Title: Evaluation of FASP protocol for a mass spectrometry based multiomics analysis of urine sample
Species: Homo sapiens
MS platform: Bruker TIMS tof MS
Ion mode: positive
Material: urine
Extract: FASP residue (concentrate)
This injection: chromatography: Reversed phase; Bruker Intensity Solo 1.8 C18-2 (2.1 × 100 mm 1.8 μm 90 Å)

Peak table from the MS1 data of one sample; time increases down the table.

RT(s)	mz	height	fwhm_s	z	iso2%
139	411.149	3.0e3	10	-	-
140	420.196	9.6e3	10	1	-
140	329.072	5.9e3	7	1	-
140	240.133	3.5e3	10	-	-
141	426.062	6.5e3	14	-	-
141	217.118	3.7e3	10	-	-
141	245.076	5.4e3	12	-	-
141	121.039	4.2e3	10	1	-
141	213.123	3.9e3	12	-	-
142	134.044	8.5e3	10	-	-
142	196.071	6.5e3	10	-	-
142	291.081	6.5e3	10	-	-
142	437.971	6.3e3	22	-	-
142	84.044	5.9e3	18	-	-
142	43.018	3.9e3	16	-	-
142	271.139	2.6e3	9	-	-
142	273.083	2.2e3	5	-	-
143	361.142	2.1e3	10	1	-
144	438.978	3.5e3	21	1	-
144	313.063	3.5e3	10	-	-
144	245.095	5.9e3	12	1	-
144	393.982	5.7e3	23	-	-
145	214.081	4.7e3	9	-	-
145	162.075	2.4e3	14	-	-
145	204.134	5.6e3	11	1	-
145	147.076	3.0e3	11	-	-
145	84.081	2.7e3	14	-	-
146	116.070	4.0e3	13	1	-
146	360.139	1.1e4	11	-	-
146	345.139	3.7e3	14	-	-
146	204.032	2.2e3	37	-	-
146	241.129	2.1e3	17	-	-
148	186.021	3.6e3	25	1	-
148	1112.395	3.0e3	39	-	-
149	318.129	4.2e3	18	-	-
149	227.138	4.1e3	21	-	-
150	196.096	2.2e3	11	-	-
151	1112.897	3.6e3	19	-	-
151	302.096	2.9e3	18	1	-
151	223.020	7.7e3	17	-	-
